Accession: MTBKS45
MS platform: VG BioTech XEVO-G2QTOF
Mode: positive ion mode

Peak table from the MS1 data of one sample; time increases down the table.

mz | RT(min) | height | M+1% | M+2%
298.803 | 0.83 | 3.6e2 | - | -
884.528 | 0.83 | 3.5e2 | - | -
754.800 | 0.83 | 3.0e2 | - | -
517.801 | 0.83 | 3.5e2 | - | -
571.759 | 0.83 | 2.9e2 | - | -
419.966 | 0.83 | 2.8e2 | - | -
588.877 | 0.83 | 6.4e2 | - | -
628.687 | 0.83 | 4.4e2 | - | -
376.900 | 0.83 | 4.0e2 | - | -
628.778 | 0.83 | 3.5e2 | - | -
158.094 | 0.83 | 3.5e2 | - | -
601.764 | 0.83 | 5.3e2 | - | -
376.895 | 0.83 | 4.9e2 | - | -
207.887 | 0.83 | 4.1e2 | - | -
420.730 | 0.83 | 3.4e2 | - | -
532.699 | 0.83 | 3.4e2 | - | -
214.841 | 0.84 | 6.1e2 | - | -
464.737 | 0.84 | 5.7e2 | - | -
382.769 | 0.84 | 4.7e2 | - | -
603.775 | 0.84 | 4.3e2 | - | -
550.695 | 0.84 | 4.3e2 | - | -
282.818 | 0.84 | 3.0e2 | - | -
231.989 | 0.84 | 6.5e2 | - | -
335.992 | 0.84 | 5.2e2 | - | -
419.955 | 0.84 | 3.5e2 | - | -
331.874 | 0.84 | 3.4e2 | - | -
319.878 | 0.84 | 3.2e2 | - | -
433.846 | 0.84 | 3.0e2 | - | -
183.960 | 0.84 | 6.5e2 | - | -
151.950 | 0.84 | 5.8e2 | - | -
642.797 | 0.84 | 3.3e2 | - | -
235.908 | 0.84 | 2.7e2 | - | -
294.934 | 0.84 | 5.5e2 | - | -
280.819 | 0.84 | 5.0e2 | - | -
463.105 | 0.84 | 4.9e2 | - | -
296.818 | 0.84 | 3.8e2 | - | -
219.024 | 0.84 | 3.4e2 | - | -
424.918 | 0.84 | 3.0e2 | - | -
392.906 | 0.84 | 2.8e2 | - | -
351.881 | 0.84 | 2.7e2 | - | -
112.895 | 0.84 | 5.8e2 | - | -
324.964 | 0.84 | 3.7e2 | - | -
480.836 | 0.84 | 3.0e2 | - | -
254.031 | 0.85 | 3.7e2 | - | -
410.922 | 0.85 | 2.8e2 | - | -
247.915 | 0.85 | 6.3e2 | - | -
408.924 | 0.85 | 3.7e2 | - | -
324.960 | 0.85 | 3.5e2 | - | -
382.855 | 0.85 | 3.3e2 | - | -
386.967 | 0.85 | 3.1e2 | - | -
386.736 | 0.85 | 3.0e2 | - | -
195.065 | 0.85 | 4.8e2 | - | -
209.957 | 0.85 | 4.8e2 | - | -
286.783 | 0.86 | 3.0e2 | - | -
349.228 | 0.86 | 4.8e2 | - | -
383.843 | 0.86 | 4.3e2 | - | -
114.892 | 0.86 | 3.3e2 | - | -
396.874 | 0.86 | 4.1e2 | - | -
157.106 | 0.86 | 3.1e2 | - | -
116.070 | 0.86 | 5.0e2 | - | -
358.922 | 0.86 | 3.3e2 | - | -
245.182 | 0.86 | 3.3e2 | - | -
298.069 | 0.86 | 2.7e2 | - | -
168.006 | 0.86 | 3.3e2 | - | -
298.064 | 0.86 | 3.1e2 | - | -
157.110 | 0.86 | 3.1e2 | - | -
134.045 | 0.87 | 5.6e2 | - | -
156.076 | 0.87 | 4.3e2 | - | -
399.144 | 0.87 | 3.2e2 | - | -
106.049 | 0.87 | 2.9e2 | - | -
171.018 | 0.87 | 5.1e2 | - | -
484.710 | 0.87 | 3.9e2 | - | -
313.802 | 0.87 | 3.8e2 | - | -
116.033 | 0.87 | 3.2e2 | - | -
105.110 | 0.87 | 5.9e2 | - | -
550.684 | 0.87 | 2.9e2 | - | -
414.749 | 0.87 | 4.0e2 | - | -
304.152 | 0.87 | 3.8e2 | - | -
376.801 | 0.87 | 3.8e2 | - | -
416.748 | 0.87 | 3.1e2 | - | -
275.848 | 0.87 | 5.4e2 | - | -
411.784 | 0.87 | 4.6e2 | - | -
148.082 | 0.87 | 3.7e2 | - | -
270.205 | 0.87 | 3.6e2 | - | -
322.969 | 0.87 | 3.6e2 | - | -
550.692 | 0.87 | 3.0e2 | - | -
292.817 | 0.87 | 2.8e2 | - | -
176.894 | 0.88 | 4.3e2 | - | -
348.861 | 0.88 | 2.7e2 | - | -
214.841 | 0.88 | 3.7e2 | - | -
249.038 | 0.88 | 3.6e2 | - | -
102.055 | 0.88 | 2.7e2 | - | -
120.066 | 0.88 | 3.1e2 | - | -
348.777 | 0.88 | 4.6e2 | - | -
285.013 | 0.88 | 3.9e2 | - | -
285.017 | 0.89 | 3.9e2 | - | -
458.902 | 0.89 | 3.0e2 | - | -
214.059 | 0.89 | 4.5e2 | - | -
381.084 | 0.89 | 4.1e2 | - | -
176.103 | 0.89 | 4.1e2 | - | -
133.060 | 0.89 | 5.8e2 | - | -
252.974 | 0.90 | 6.4e2 | - | -
149.063 | 0.90 | 2.7e2 | - | -
196.053 | 0.90 | 2.7e2 | - | -
247.059 | 0.90 | 4.8e2 | - | -
122.071 | 0.90 | 2.8e2 | - | -
176.117 | 0.90 | 4.3e2 | - | -
176.105 | 0.90 | 6.3e2 | - | -
215.019 | 0.91 | 3.7e2 | - | -
252.969 | 0.91 | 3.9e2 | - | -
215.015 | 0.91 | 3.0e2 | - | -
285.014 | 0.91 | 3.3e2 | - | -
212.843 | 0.92 | 5.4e2 | - | -
134.054 | 0.92 | 2.7e2 | - | -
204.139 | 0.93 | 2.7e2 | - | -
174.887 | 0.93 | 3.8e2 | - | -
455.117 | 0.93 | 4.5e2 | - | -
407.901 | 0.93 | 5.3e2 | - | -
372.925 | 0.93 | 3.2e2 | - | -
176.102 | 0.93 | 3.1e2 | - | -
263.016 | 0.94 | 3.2e2 | - | -
369.949 | 0.94 | 3.9e2 | - | -
370.174 | 0.94 | 6.4e2 | - | -
265.114 | 0.94 | 5.4e2 | - | -
504.988 | 0.94 | 3.5e2 | - | -
176.107 | 0.94 | 4.0e2 | - | -
191.104 | 0.95 | 4.0e2 | - | -
662.091 | 0.95 | 4.0e2 | - | -
565.001 | 0.95 | 3.4e2 | - | -
624.131 | 0.95 | 3.5e2 | - | -
328.121 | 0.95 | 4.6e2 | - | -
576.146 | 0.95 | 5.8e2 | - | -
499.951 | 0.95 | 2.7e2 | - | -
576.130 | 0.95 | 3.0e2 | - | -
539.142 | 0.96 | 4.6e2 | - | -
554.162 | 0.96 | 4.5e2 | - | -
344.095 | 0.96 | 4.4e2 | - | -
184.076 | 0.96 | 3.7e2 | - | -
585.112 | 0.96 | 4.4e2 | - | -
372.121 | 0.96 | 4.1e2 | - | -
177.063 | 0.96 | 3.7e2 | - | -
175.109 | 0.96 | 6.3e2 | - | -
478.010 | 0.96 | 5.8e2 | - | -
115.039 | 0.96 | 3.6e2 | - | -
159.078 | 0.96 | 2.9e2 | - | -
664.106 | 0.96 | 2.7e2 | - | -
118.033 | 0.96 | 5.6e2 | - | -
671.072 | 0.96 | 5.5e2 | - | -
664.117 | 0.96 | 5.3e2 | - | -
130.032 | 0.96 | 4.8e2 | - | -
313.119 | 0.96 | 4.5e2 | - | -
613.169 | 0.96 | 3.2e2 | - | -
913.054 | 0.96 | 3.0e2 | - | -
203.154 | 0.96 | 2.9e2 | - | -
382.083 | 0.97 | 6.1e2 | - | -
477.016 | 0.97 | 5.0e2 | - | -
313.132 | 0.97 | 5.0e2 | - | -
127.039 | 0.97 | 4.3e2 | - | -
157.011 | 0.97 | 4.2e2 | - | -
302.136 | 0.97 | 5.9e2 | - | -
124.040 | 0.97 | 4.8e2 | - | -
913.070 | 0.97 | 3.5e2 | - | -
325.078 | 0.97 | 5.5e2 | - | -
795.140 | 0.97 | 3.8e2 | - | -
163.059 | 0.97 | 2.7e2 | - | -
473.159 | 0.97 | 6.0e2 | - | -
591.110 | 0.97 | 3.8e2 | - | -
145.049 | 0.97 | 3.3e2 | - | -
230.994 | 0.97 | 2.8e2 | - | -
163.064 | 0.97 | 2.6e2 | - | -
554.124 | 0.97 | 3.3e2 | - | -
482.104 | 0.97 | 2.7e2 | - | -
612.165 | 0.98 | 6.4e2 | - | -
236.016 | 0.98 | 6.2e2 | - | -
256.085 | 0.98 | 5.8e2 | - | -
382.086 | 0.98 | 5.6e2 | - | -
348.069 | 0.98 | 3.9e2 | - | -
671.061 | 0.98 | 3.7e2 | - | -
261.040 | 0.98 | 5.2e2 | - | -
129.017 | 0.98 | 4.4e2 | - | -
584.127 | 0.98 | 4.1e2 | - | -
348.078 | 0.98 | 3.4e2 | - | -
504.166 | 0.98 | 3.3e2 | - | -
276.002 | 0.98 | 4.2e2 | - | -
157.014 | 0.98 | 5.0e2 | - | -
233.999 | 0.98 | 4.2e2 | - | -
671.076 | 0.98 | 2.9e2 | - | -
263.090 | 0.98 | 5.0e2 | - | -
461.998 | 0.98 | 3.9e2 | - | -
169.035 | 0.98 | 2.8e2 | - | -
555.125 | 0.98 | 2.6e2 | - | -
327.126 | 0.98 | 5.6e2 | - | -
146.064 | 0.98 | 5.2e2 | - | -
129.020 | 0.98 | 4.9e2 | - | -
337.090 | 0.98 | 3.6e2 | - | -
129.059 | 0.98 | 2.9e2 | - | -
309.090 | 0.98 | 2.9e2 | - | -
302.145 | 0.98 | 2.7e2 | - | -
250.014 | 0.99 | 4.6e2 | - | -
383.077 | 0.99 | 4.5e2 | - | -
302.131 | 0.99 | 3.8e2 | - | -
515.981 | 0.99 | 2.8e2 | - | -
189.040 | 0.99 | 5.8e2 | - | -
230.991 | 0.99 | 2.9e2 | - | -
258.107 | 0.99 | 5.6e2 | - | -
261.036 | 0.99 | 2.9e2 | - | -
113.024 | 1.00 | 2.7e2 | - | -
179.054 | 1.00 | 3.3e2 | - | -
612.174 | 1.00 | 3.6e2 | - | -
179.047 | 1.00 | 3.4e2 | - | -
169.039 | 1.00 | 3.1e2 | - | -
131.034 | 1.00 | 5.4e2 | - | -
198.067 | 1.00 | 5.0e2 | - | -
555.142 | 1.00 | 3.4e2 | - | -
229.156 | 1.00 | 3.3e2 | - | -
337.093 | 1.00 | 3.3e2 | - | -
745.153 | 1.00 | 3.1e2 | - | -
134.045 | 1.00 | 2.6e2 | - | -
382.034 | 1.01 | 4.0e2 | - | -
174.076 | 1.01 | 3.0e2 | - | -
310.085 | 1.01 | 2.7e2 | - | -
244.091 | 1.01 | 3.0e2 | - | -
210.062 | 1.01 | 2.7e2 | - | -
745.138 | 1.01 | 2.8e2 | - | -
612.163 | 1.01 | 2.6e2 | - | -
184.074 | 1.01 | 3.2e2 | - | -
513.960 | 1.02 | 4.1e2 | - | -
344.080 | 1.02 | 3.0e2 | - | -
230.994 | 1.02 | 4.0e2 | - | -
182.029 | 1.02 | 3.4e2 | - | -
503.142 | 1.02 | 3.2e2 | - | -
129.018 | 1.03 | 3.6e2 | - | -
258.115 | 1.04 | 3.1e2 | - | -
230.991 | 1.06 | 5.4e2 | - | -
197.067 | 1.06 | 4.6e2 | - | -
310.088 | 1.06 | 4.5e2 | - | -
141.019 | 1.08 | 3.5e2 | - | -
177.042 | 1.08 | 3.3e2 | - | -
263.082 | 1.08 | 2.7e2 | - | -
177.038 | 1.09 | 3.5e2 | - | -
358.099 | 1.09 | 4.9e2 | - | -
230.989 | 1.09 | 4.6e2 | - | -
212.061 | 1.09 | 3.5e2 | - | -
157.013 | 1.09 | 4.3e2 | - | -
358.105 | 1.10 | 3.4e2 | - | -
189.042 | 1.10 | 3.4e2 | - | -
118.088 | 1.10 | 3.3e2 | - | -
346.046 | 1.10 | 6.2e2 | - | -
143.034 | 1.10 | 3.0e2 | - | -
233.059 | 1.10 | 4.0e2 | - | -
263.090 | 1.10 | 3.6e2 | - | -
234.025 | 1.11 | 2.8e2 | - | -
381.077 | 1.11 | 3.7e2 | - | -
148.062 | 1.11 | 3.1e2 | - | -
147.074 | 1.11 | 5.4e2 | - | -
162.023 | 1.12 | 3.8e2 | - | -
346.055 | 1.12 | 3.0e2 | - | -
131.034 | 1.12 | 5.7e2 | 16 | -
309.089 | 1.12 | 4.7e2 | - | -
172.978 | 1.13 | 2.7e2 | - | -
230.997 | 1.13 | 2.8e2 | - | -
184.074 | 1.13 | 3.0e2 | - | -
133.061 | 1.14 | 2.9e2 | - | -
116.072 | 1.14 | 2.9e2 | - | -
263.088 | 1.14 | 4.7e2 | - | -
346.047 | 1.14 | 2.9e2 | - | -
310.091 | 1.15 | 4.8e2 | - | -
212.060 | 1.15 | 3.9e2 | - | -
177.041 | 1.15 | 2.7e2 | - | -
158.960 | 1.15 | 2.8e2 | - | -
133.062 | 1.16 | 3.7e2 | - | -
189.041 | 1.16 | 3.3e2 | - | -
212.057 | 1.17 | 3.3e2 | - | -
169.038 | 1.18 | 2.8e2 | - | -
230.991 | 1.18 | 4.9e2 | - | -
263.021 | 1.19 | 3.7e2 | - | -
212.060 | 1.19 | 3.2e2 | - | -
263.094 | 1.19 | 3.5e2 | - | -
310.089 | 1.19 | 3.6e2 | - | -
104.107 | 1.19 | 3.0e2 | - | -
158.962 | 1.20 | 4.2e2 | - | -
157.013 | 1.20 | 3.5e2 | - | -
212.056 | 1.21 | 2.9e2 | - | -
310.090 | 1.21 | 2.7e2 | - | -
130.050 | 1.22 | 6.2e2 | - | -
129.018 | 1.22 | 3.6e2 | - | -
141.018 | 1.23 | 5.9e2 | - | -
263.018 | 1.23 | 5.3e2 | - | -
196.045 | 1.23 | 4.7e2 | - | -
193.928 | 1.23 | 3.2e2 | - | -
230.988 | 1.23 | 5.6e2 | - | -
177.039 | 1.24 | 6.3e2 | - | -
158.964 | 1.24 | 3.2e2 | - | -
141.017 | 1.24 | 5.9e2 | - | -
147.076 | 1.24 | 3.4e2 | - | -
118.089 | 1.25 | 3.9e2 | - | -
251.071 | 1.25 | 2.8e2 | - | -
141.020 | 1.25 | 3.9e2 | - | -
263.018 | 1.25 | 2.7e2 | - | -
177.037 | 1.26 | 3.8e2 | - | -
310.095 | 1.26 | 2.9e2 | - | -
233.059 | 1.26 | 3.0e2 | - | -
177.041 | 1.26 | 4.1e2 | - | -
113.963 | 1.27 | 2.8e2 | - | -
124.039 | 1.27 | 3.9e2 | - | -
158.961 | 1.27 | 4.9e2 | - | -
186.957 | 1.28 | 3.0e2 | - | -
196.064 | 1.28 | 5.0e2 | - | -
147.075 | 1.29 | 3.2e2 | - | -
263.086 | 1.29 | 2.8e2 | - | -
157.015 | 1.30 | 3.3e2 | - | -
310.091 | 1.31 | 2.7e2 | - | -
175.119 | 1.31 | 6.3e2 | 15 | -
175.024 | 1.31 | 3.0e2 | - | -
130.967 | 1.32 | 2.8e2 | - | -
158.961 | 1.34 | 5.5e2 | - | -
196.060 | 1.34 | 4.1e2 | - | -
196.051 | 1.36 | 4.8e2 | - | -
186.956 | 1.37 | 2.6e2 | - | -
118.033 | 1.38 | 4.8e2 | - | -
396.997 | 1.38 | 3.0e2 | - | -
382.034 | 1.39 | 4.1e2 | - | -
309.098 | 1.39 | 4.3e2 | - | -
196.065 | 1.39 | 3.0e2 | - | -
348.070 | 1.39 | 5.0e2 | 29 | -
382.041 | 1.40 | 5.3e2 | - | -
309.093 | 1.41 | 6.5e2 | - | -
310.098 | 1.41 | 3.5e2 | - | -
124.039 | 1.42 | 2.7e2 | - | -
310.085 | 1.42 | 3.7e2 | - | -
344.078 | 1.42 | 3.1e2 | - | -
358.099 | 1.43 | 4.0e2 | - | -
233.058 | 1.43 | 4.0e2 | - | -
310.088 | 1.43 | 5.0e2 | - | -
130.967 | 1.44 | 2.8e2 | - | -
175.121 | 1.45 | 5.1e2 | - | -
251.068 | 1.46 | 2.8e2 | - | -
186.957 | 1.47 | 3.4e2 | - | -
133.032 | 1.47 | 4.4e2 | - | -
182.987 | 1.48 | 3.0e2 | - | -
196.044 | 1.48 | 3.5e2 | - | -
180.052 | 1.50 | 2.7e2 | - | -
169.033 | 1.50 | 3.0e2 | - | -
340.081 | 1.51 | 2.8e2 | - | -
358.102 | 1.51 | 3.4e2 | - | -
251.070 | 1.52 | 5.6e2 | - | -
358.098 | 1.53 | 3.9e2 | - | -
150.060 | 1.54 | 2.9e2 | - | -
180.050 | 1.54 | 2.8e2 | - | -
245.059 | 1.55 | 2.8e2 | - | -
141.962 | 1.55 | 5.8e2 | - | -
340.081 | 1.55 | 4.2e2 | - | -
615.181 | 1.55 | 4.2e2 | - | -
150.056 | 1.56 | 3.2e2 | - | -
340.075 | 1.56 | 2.9e2 | - | -
130.968 | 1.57 | 3.0e2 | - | -
330.116 | 1.58 | 2.8e2 | - | -
310.082 | 1.58 | 3.9e2 | - | -
175.120 | 1.58 | 5.4e2 | - | -
175.117 | 1.59 | 3.2e2 | - | -
113.962 | 1.59 | 2.7e2 | - | -
130.049 | 1.60 | 2.7e2 | - | -
186.957 | 1.61 | 3.5e2 | - | -
482.109 | 1.61 | 2.7e2 | - | -
358.100 | 1.61 | 5.3e2 | - | -
309.099 | 1.62 | 4.1e2 | - | -
310.091 | 1.62 | 3.2e2 | - | -
175.119 | 1.65 | 4.2e2 | - | -
358.092 | 1.65 | 2.8e2 | - | -
113.964 | 1.66 | 3.0e2 | - | -
130.050 | 1.68 | 3.0e2 | 15 | 18
186.956 | 1.68 | 3.4e2 | - | -
175.119 | 1.69 | 3.4e2 | - | -
428.036 | 1.72 | 3.0e2 | - | -
130.048 | 1.73 | 4.7e2 | - | -
664.125 | 1.73 | 4.1e2 | 32 | -
361.099 | 1.73 | 3.5e2 | - | -
325.080 | 1.73 | 6.0e2 | - | -
929.028 | 1.73 | 2.7e2 | - | -
129.060 | 1.73 | 3.8e2 | - | -
276.005 | 1.74 | 6.2e2 | - | -
796.148 | 1.74 | 5.1e2 | - | -
491.969 | 1.74 | 4.6e2 | - | -
129.037 | 1.74 | 6.0e2 | - | -
875.105 | 1.74 | 5.6e2 | - | -
796.156 | 1.74 | 4.5e2 | - | -
928.018 | 1.74 | 4.7e2 | 75 | 35
491.975 | 1.74 | 4.4e2 | - | -
129.034 | 1.75 | 3.0e2 | - | -
795.175 | 1.75 | 3.0e2 | - | -
769.183 | 1.76 | 2.7e2 | - | -
325.081 | 1.76 | 3.9e2 | - | -
256.129 | 1.76 | 3.1e2 | - | -
124.040 | 1.77 | 4.7e2 | - | -
333.133 | 1.78 | 3.1e2 | - | -
229.155 | 1.78 | 3.7e2 | - | -
312.134 | 1.78 | 3.5e2 | - | -
186.958 | 1.78 | 3.8e2 | - | -
175.117 | 1.78 | 2.7e2 | - | -
190.073 | 1.78 | 3.4e2 | - | -
